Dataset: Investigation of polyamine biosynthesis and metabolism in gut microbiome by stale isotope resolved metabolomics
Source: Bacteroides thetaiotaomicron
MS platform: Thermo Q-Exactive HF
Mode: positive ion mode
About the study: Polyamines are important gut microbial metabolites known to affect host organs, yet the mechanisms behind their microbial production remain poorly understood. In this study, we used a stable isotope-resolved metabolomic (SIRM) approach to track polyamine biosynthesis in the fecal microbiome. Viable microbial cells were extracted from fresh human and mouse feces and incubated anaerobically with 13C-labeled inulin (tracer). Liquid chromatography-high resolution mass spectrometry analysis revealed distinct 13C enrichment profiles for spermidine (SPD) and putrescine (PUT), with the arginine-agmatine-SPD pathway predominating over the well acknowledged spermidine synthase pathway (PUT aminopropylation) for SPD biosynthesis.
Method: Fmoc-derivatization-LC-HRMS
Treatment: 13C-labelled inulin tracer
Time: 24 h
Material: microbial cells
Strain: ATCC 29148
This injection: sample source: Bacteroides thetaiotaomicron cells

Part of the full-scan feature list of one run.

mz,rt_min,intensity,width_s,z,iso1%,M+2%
140.0819,15.69,2.9e6,17,1,6,-
82.0532,15.69,2.7e6,2,1,5,-
108.5179,15.70,1.8e6,35,-,-,-
401.2170,15.70,9.9e5,51,-,-,-
109.5156,15.70,7.3e5,30,-,-,-
111.0920,15.72,4.3e6,21,-,-,-
122.0715,15.72,3.3e6,8,-,-,-
85.0402,15.72,1.9e6,22,-,-,-
155.1292,15.72,1.4e6,13,1,8,-
165.1136,15.72,1.4e6,23,-,-,-
109.0764,15.72,1.2e6,38,-,-,-
150.1027,15.72,9.4e5,16,-,-,-
112.0872,15.73,3.6e6,5,-,-,-
136.0870,15.73,1.7e6,16,1,9,-
123.0793,15.74,6.5e6,5,-,-,-
111.0205,15.75,6.5e6,5,-,-,-
154.9903,15.75,1.9e6,71,-,-,-
293.2839,15.79,1.5e6,13,1,21,-
312.3171,15.80,2.5e6,15,1,10,-
619.6135,15.80,1.1e6,10,1,41,-
99.0557,15.81,2.3e6,5,1,5,-
136.0870,15.81,1.5e6,4,-,-,-
122.0715,15.83,3.1e6,4,-,-,-
972.7566,15.84,1.1e6,16,-,-,-
310.2938,15.85,7.5e5,8,-,-,-
98.5125,15.88,5.3e6,45,-,-,-
136.0870,15.88,1.2e6,7,-,-,-
973.7602,15.89,8.9e5,14,-,-,-
256.2635,15.94,1.4e6,13,-,-,-
248.1475,15.97,7.5e5,17,2,40,-
98.0717,15.98,1.3e6,14,-,-,-
381.2975,15.99,1.1e6,5,-,-,-
175.0156,16.00,1.4e6,13,-,-,-
98.0605,16.01,8.8e5,47,-,-,-
188.0005,16.01,8.4e5,20,-,-,-
99.0557,16.02,2.4e6,8,-,-,-
386.2752,16.02,1.1e6,16,2,57,-
566.4299,16.02,1.0e6,10,2,61,-
388.2728,16.02,7.6e5,14,2,48,-
360.3188,16.06,3.6e6,15,1,14,-
267.2682,16.06,2.2e6,17,1,20,-
249.1478,16.06,1.5e6,20,2,33,-
122.0715,16.06,3.4e6,10,-,-,-
112.0872,16.07,3.3e6,7,-,-,-
190.1088,16.07,8.9e5,61,-,-,-
701.4092,16.09,2.5e6,20,1,46,17
342.3086,16.09,2.3e6,13,1,14,-
387.2754,16.09,2.1e6,14,2,43,-
732.5979,16.09,1.5e6,22,-,-,-
533.2434,16.09,1.3e6,15,-,-,-
451.3569,16.09,8.3e5,22,-,-,-
520.3786,16.09,7.4e5,38,-,-,-
122.0715,16.12,3.0e6,3,-,-,-
111.0920,16.13,4.1e6,32,-,-,-
126.1027,16.13,3.8e6,17,1,7,-
87.0922,16.13,3.4e6,12,-,-,-
128.1184,16.13,2.5e6,16,-,-,-
153.1135,16.13,2.4e6,19,-,-,-
151.0979,16.13,2.2e6,59,-,-,-
98.0717,16.13,1.6e6,11,-,-,-
99.0921,16.13,1.5e6,12,-,-,-
167.1292,16.13,1.0e6,14,-,-,-
140.1182,16.13,1.0e6,14,-,-,-
114.1029,16.13,9.2e5,19,-,-,-
142.0976,16.13,8.3e5,19,-,-,-
113.1076,16.13,8.0e5,16,-,-,-
81.0453,16.14,4.4e6,4,-,-,-
82.0531,16.14,3.3e6,3,-,-,-
136.0870,16.14,1.9e6,28,-,-,-
113.0712,16.14,1.7e6,11,-,-,-
138.1026,16.14,1.6e6,21,1,9,-
149.0823,16.14,1.5e6,30,-,-,-
179.0925,16.14,1.1e6,12,-,-,-
749.5369,16.14,8.2e5,5,-,-,-
178.1088,16.14,7.5e5,28,-,-,-
97.0765,16.15,4.6e6,19,1,6,-
122.0715,16.15,3.7e6,6,-,-,-
163.0978,16.15,2.9e6,12,-,-,-
85.0402,16.15,2.1e6,15,-,-,-
95.0608,16.15,1.1e6,12,-,-,-
101.0350,16.15,1.1e6,11,-,-,-
192.1244,16.15,9.2e5,18,-,-,-
177.1135,16.15,7.7e5,12,-,-,-
506.3631,16.16,2.6e6,33,1,35,13
596.5975,16.16,1.6e6,22,1,49,12
207.0176,16.16,1.1e6,23,-,-,-
76.0400,16.16,8.9e5,12,-,-,-
98.5125,16.17,4.8e6,16,-,-,-
399.3105,16.17,8.2e5,12,-,-,-
99.5127,16.18,3.3e6,37,-,-,-
137.0822,16.21,9.7e5,19,-,-,-
108.5179,16.26,1.5e6,11,-,-,-
111.0205,16.27,6.7e6,6,-,-,-
122.0715,16.28,3.4e6,5,-,-,-
81.0453,16.32,4.8e6,9,-,-,-
99.0557,16.32,3.0e6,2,-,-,-
319.2996,16.34,6.4e6,14,1,23,3
496.3421,16.34,2.8e6,14,-,-,-
82.0532,16.34,2.1e6,7,-,-,-
671.6447,16.34,1.5e6,10,1,46,15
